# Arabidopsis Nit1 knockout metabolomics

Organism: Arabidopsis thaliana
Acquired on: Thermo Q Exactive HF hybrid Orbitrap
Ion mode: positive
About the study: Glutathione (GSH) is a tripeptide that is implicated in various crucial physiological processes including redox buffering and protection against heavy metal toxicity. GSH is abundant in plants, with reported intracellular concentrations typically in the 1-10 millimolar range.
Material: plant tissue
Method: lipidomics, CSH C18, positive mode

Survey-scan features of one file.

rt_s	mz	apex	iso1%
261	789.5385	5.6e5	-
261	557.4597	4.5e5	-
261	695.4656	5.0e5	-
262	447.3476	7.9e5	-
262	857.5168	6.7e5	66
262	184.6235	3.0e6	12
262	184.6288	2.0e6	-
262	774.5646	1.9e6	43
262	392.2880	1.8e6	-
262	184.8743	1.3e6	-
262	184.8795	9.3e5	-
262	598.4915	8.3e5	-
262	862.5708	6.5e5	44
262	641.5147	3.5e6	57
262	752.5226	2.9e6	53
263	716.5682	3.9e6	55
263	816.5168	3.7e6	61
263	760.4873	1.7e6	63
263	944.6315	1.2e6	76
263	549.4885	8.9e5	54
263	926.5363	5.8e5	-
263	820.5565	4.6e5	76
263	554.5148	4.5e5	-
263	759.5029	8.5e5	-
263	341.3054	7.3e5	-
263	702.5513	5.4e5	49
264	930.6164	1.6e6	52
264	411.7862	1.6e6	63
264	949.5870	1.1e6	53
265	785.5183	2.8e6	49
265	935.5716	2.3e6	45
265	905.5799	2.1e6	36
265	324.2172	2.1e6	-
265	671.4657	2.1e6	39
265	236.1678	1.7e6	-
265	911.5717	1.7e6	58
265	693.4477	1.4e6	41
265	878.5759	1.3e6	47
265	601.5195	1.2e6	39
265	906.6189	1.2e6	63
265	300.1448	9.6e5	-
265	771.5021	9.1e5	60
265	808.5925	8.7e5	41
265	702.5049	8.4e5	40
265	601.4848	7.9e5	-
265	182.6315	4.8e5	-
265	903.5642	4.5e5	61
265	728.5240	8.3e5	47
265	782.4976	8.2e5	48
265	156.1133	8.2e5	-
266	187.0577	5.2e5	-
266	150.0269	1.7e6	9
266	214.1020	1.3e6	-
266	232.1198	1.2e6	-
266	217.0888	9.3e5	-
266	159.0305	7.3e5	-
266	425.8003	6.4e5	52
266	717.5188	4.9e5	-
267	214.1001	9.3e5	-
267	200.0740	7.3e5	-
267	206.0896	6.5e5	-
267	233.1123	5.3e5	-
267	214.0742	4.9e5	-
267	700.4924	3.4e6	43
267	301.1410	9.3e5	22
267	923.6004	1.9e6	71
267	697.4814	1.8e6	48
267	599.5038	1.8e6	45
267	719.4634	1.7e6	54
267	770.5794	1.5e6	55
267	563.4679	1.3e6	42
267	928.5562	9.3e5	54
267	436.3425	5.6e5	33
267	258.0978	5.2e5	-
268	862.5723	4.5e6	50
268	762.5545	2.6e6	50
268	160.0759	1.9e6	11
268	750.5302	1.3e6	-
268	561.4877	1.2e6	40
268	242.1209	5.5e5	-
268	547.4725	5.2e5	-
268	188.0550	5.1e5	-
269	531.4085	2.1e6	33
269	395.3314	8.9e5	29
270	872.6022	2.6e6	50
270	726.5071	2.0e6	38
270	366.2642	8.8e5	-
270	630.5104	8.0e5	47
270	219.0477	6.0e5	-
270	612.5359	5.0e5	54
270	247.1669	4.9e5	-
270	698.5021	1.5e6	50
270	769.5005	4.4e6	45
270	424.7939	2.3e6	68
270	906.6169	1.8e6	60
270	970.6472	9.6e5	54
270	881.5227	9.5e5	53
270	543.4926	6.1e5	37
270	191.1325	5.9e5	-
271	761.5468	5.4e5	-
271	143.8732	5.3e5	-
271	397.3468	3.0e6	31
271	444.4203	1.2e6	40
271	409.3832	7.0e5	36
271	159.0112	5.5e5	-
272	878.5768	4.6e6	45
272	784.5563	4.2e6	53
272	786.5045	2.2e6	47
272	861.5502	1.8e6	48
272	812.5813	1.8e6	42
272	429.3730	1.1e6	27
272	734.5800	1.1e6	39
272	806.5779	9.3e5	43
272	406.7941	8.8e5	38
272	909.5003	8.3e5	88
272	417.3369	7.7e5	44
272	350.2546	6.7e5	16
272	445.3679	5.5e5	-
272	816.6506	4.7e5	-
272	883.5297	4.4e5	-
272	214.0777	1.2e6	-
272	228.1051	5.1e5	-
272	788.5477	4.6e5	-
272	796.5956	3.5e6	44
273	337.2740	4.1e6	24
273	563.4676	3.4e6	40
273	309.2425	3.1e6	-
273	718.5394	1.5e6	-
273	403.7706	1.1e6	-
273	192.3881	1.0e6	-
273	806.5332	7.4e5	-
273	192.3932	5.5e5	-
273	571.4722	4.5e6	37
273	757.6217	3.6e6	-
273	192.1370	2.1e6	-
273	192.1425	1.2e6	-
273	810.5719	9.6e5	-
274	756.9270	1.2e6	-
274	311.2583	1.0e6	-
274	189.6365	2.0e6	-
274	189.6419	1.4e6	-
274	768.0448	9.2e5	-
275	762.3063	1.7e6	-
275	750.8677	1.4e6	-
275	304.2141	1.9e6	-
276	124.9999	1.4e6	-
276	184.0735	4.2e6	-
276	313.2738	3.9e6	36
276	233.1535	2.5e6	-
276	233.1607	1.6e6	-
276	782.9531	1.4e6	-
276	782.1674	1.4e6	-
276	233.4046	1.4e6	-
278	937.5865	4.6e6	48
278	804.5530	3.6e6	45
278	786.5307	3.5e6	53
278	850.2524	1.1e6	-
278	618.5173	2.3e6	-
278	750.5642	1.7e6	-
278	891.5643	1.5e6	-
278	964.6060	1.1e6	-
278	131.1625	1.4e6	-
279	826.5953	3.5e6	44
279	413.8015	2.5e6	-
279	806.5316	2.2e6	70
279	570.5101	3.6e6	41
279	339.2899	1.1e6	-
280	198.8976	2.2e6	-
280	963.6046	2.0e6	-
280	864.6575	1.4e6	-
280	599.5022	1.1e6	-
280	184.6338	7.2e5	-
280	199.1479	5.4e5	-
280	198.6468	4.7e6	-
280	198.8916	3.7e6	-
280	777.5536	2.6e6	78
280	821.5891	2.4e6	-
280	743.4849	2.1e6	-
280	137.3694	2.0e6	-
280	137.3727	1.3e6	-
280	184.6289	1.1e6	-
280	153.8719	9.1e5	-
280	815.5064	8.1e5	-
280	137.6204	7.5e5	-
280	632.5260	5.6e5	-
281	186.1352	9.3e5	-
281	802.5429	6.9e5	-
281	186.1403	6.3e5	-
281	187.0617	5.7e5	-
281	179.1386	8.9e5	-
281	156.1133	8.1e5	-
281	601.5194	7.3e5	-
281	790.5596	6.8e5	-
281	179.1434	6.3e5	-
281	258.0980	4.6e5	-
282	920.6312	8.9e5	-
282	144.1749	4.7e5	-
282	214.1005	9.9e5	-
282	429.3732	6.8e5	-
282	160.0230	6.0e5	-
283	736.4904	1.8e6	33
283	681.4728	1.3e6	40
283	769.5007	1.1e6	47
283	874.6412	6.8e5	-
283	793.5706	5.3e5	-
283	178.6235	4.0e6	11
283	573.4878	2.8e6	47
283	178.8742	1.7e6	-
283	864.6197	1.1e6	66
283	202.1428	6.2e5	-
283	801.6118	5.0e5	-
283	178.6286	2.6e6	-
283	178.8793	1.1e6	-
284	728.5237	4.2e6	51
284	143.8733	6.0e5	-
284	191.1326	5.9e5	-
284	304.2150	5.0e5	-
284	944.6475	4.9e5	-
285	214.1020	1.1e6	-
285	643.5292	8.6e5	-
285	798.5649	5.5e5	-
285	185.1274	3.0e6	12
285	754.5389	2.1e6	48
285	185.1327	2.0e6	-
285	599.5031	1.6e6	52
285	185.3782	1.4e6	-
285	706.5387	1.4e6	51
285	578.5206	1.2e6	24
285	185.3834	9.6e5	-
286	569.4359	2.8e6	42
286	854.5763	1.9e6	39
286	281.1653	6.5e5	-
286	989.6180	2.4e6	54
286	704.5227	1.2e6	43
286	837.5492	1.2e6	-
286	860.6031	8.1e5	49
286	800.5373	6.9e5	-
286	907.5601	5.3e5	77
287	762.5045	3.1e6	48
287	761.5175	5.3e5	-
287	641.5146	1.7e6	54
287	461.3631	6.9e5	14
287	258.0979	5.3e5	-
288	903.5641	2.1e6	62
288	760.5945	1.8e6	49
288	923.5156	1.7e6	75
288	838.5556	6.9e5	41
288	937.5884	6.7e5	-
288	324.2173	2.6e6	21
288	909.5390	2.2e6	62
288	236.1679	1.7e6	14
288	673.4814	1.3e6	46
288	887.5699	1.1e6	58
288	395.3676	8.9e5	33
288	713.4962	5.4e5	-
288	214.0742	5.1e5	-
289	787.5338	3.9e6	50
289	695.4637	1.8e6	42
289	773.5183	1.3e6	48
289	892.6080	5.1e5	61
289	603.5009	4.6e5	-
289	905.5074	3.7e6	71
289	864.5885	2.3e6	51
289	722.5557	2.0e6	48
289	301.1410	1.2e6	22
289	436.3426	6.2e5	-
289	478.3898	5.7e5	37
289	717.4456	5.1e5	-
289	824.5809	4.7e5	-
290	366.2643	1.1e6	29
290	156.1133	8.6e5	-
290	160.0759	5.3e5	-
290	883.5383	2.2e6	44
290	350.2546	6.6e5	13
290	200.0740	6.4e5	-
290	242.1209	6.0e5	-
290	187.0577	5.6e5	-
291	744.5619	2.6e6	51
291	747.6083	2.0e6	59
291	206.0895	7.7e5	-
291	745.5003	4.0e6	44
291	749.5183	1.2e6	49
291	800.6557	4.4e5	-
292	908.6322	2.1e6	56
292	192.6391	9.3e5	-
292	192.6446	5.6e5	-
292	944.6466	5.5e5	62
292	792.5548	2.2e6	44
292	913.5874	2.1e6	62
292	192.8900	4.6e5	-
293	425.8018	3.8e6	48
293	613.2664	3.8e6	37
293	891.5640	2.8e6	58
293	754.5370	2.0e6	51
293	604.4951	1.9e6	30
293	131.1625	1.3e6	-
293	300.1449	1.0e6	-
293	416.3653	1.0e6	33
293	919.5594	1.0e6	54
293	183.1353	9.3e5	-
293	368.2350	9.2e5	28
293	695.6143	9.1e5	43
293	429.3732	8.9e5	-
293	869.5440	8.3e5	66
293	424.2977	7.6e5	-
293	183.1405	6.7e5	-
293	923.5187	6.1e5	-
293	718.5336	6.0e5	-
293	601.5194	5.8e5	46
293	605.5163	5.0e5	-
293	183.3862	4.7e5	-
293	184.0736	4.4e5	-
294	863.5654	2.8e6	44
294	885.5485	1.1e6	52
294	188.0551	5.4e5	-
294	786.5735	2.5e6	42
294	791.5286	5.6e5	-
294	901.5492	4.4e5	72
294	816.6510	8.6e5	68
294	160.0758	8.3e5	-
294	765.6182	7.4e5	58
294	228.1051	5.4e5	-
295	214.1055	5.1e5	-
295	771.5151	4.0e6	46
295	794.5914	1.5e6	48
295	214.0777	1.2e6	-
295	217.0888	1.1e6	-
295	236.0741	8.1e5	-
296	808.5939	3.6e6	49
296	404.7783	2.8e6	49
296	808.5494	2.2e6	46
296	728.5242	1.3e6	-
296	775.5344	1.0e6	32
296	572.5256	8.7e5	-
296	813.5497	8.0e5	-
296	904.5675	7.7e5	23
296	973.6659	4.5e5	-
296	219.0477	6.1e5	-
296	247.1668	5.3e5	-
297	466.5352	1.2e6	-
297	563.5040	2.0e6	33
297	752.5456	1.7e6	55
297	770.0597	1.4e6	-
297	1148.8391	5.3e5	-
297	769.9577	8.5e5	-
298	758.1867	1.7e6	-
298	190.1404	2.6e6	-
298	190.1459	1.7e6	-
298	304.2087	1.4e6	-
298	759.9446	5.9e5	-
299	184.0735	3.0e6	-
299	311.2585	2.3e6	-
299	304.2150	1.3e6	-
299	124.9999	7.0e5	-
300	233.6645	7.3e5	-
300	233.9087	6.3e5	-
300	593.5143	2.2e6	41
300	233.6575	1.3e6	-
300	263.2372	4.7e5	-
300	309.2427	1.9e6	-
300	719.5916	1.5e6	-
300	887.4949	9.9e5	-
301	339.2899	2.1e6	-
301	800.6555	7.3e5	-
301	747.6083	7.1e5	46
301	937.5702	6.9e5	-
301	608.5255	6.8e5	-
302	691.5111	3.8e6	-
302	573.4883	3.8e6	52
302	923.5187	1.5e6	-
302	712.4924	9.2e5	-
302	783.5754	7.6e5	-
302	192.8973	4.7e5	-
302	196.3937	3.6e6	-
302	196.3995	2.5e6	-
302	192.6412	1.7e6	-
302	404.7785	1.5e6	54
302	924.5205	1.5e6	-
302	192.6467	1.2e6	-
302	192.8922	8.8e5	-
302	383.3676	8.8e5	35
302	939.5145	7.6e5	-
302	335.2584	3.4e6	31
302	536.1663	1.0e6	-
302	261.2218	6.0e5	-
303	144.1748	4.9e5	-
303	258.0980	5.6e5	-
304	599.5041	2.9e6	36
304	909.5386	2.2e6	77
304	754.5387	1.5e6	58
304	199.1448	1.2e6	-
304	760.2010	9.2e5	-
304	720.5547	8.2e5	-
304	791.5072	7.1e5	-
304	199.1507	6.8e5	-
304	199.3958	6.2e5	-
304	825.7474	5.9e5	-
304	129.1023	4.7e5	-
304	603.5352	1.3e6	58
304	792.5761	1.3e6	62
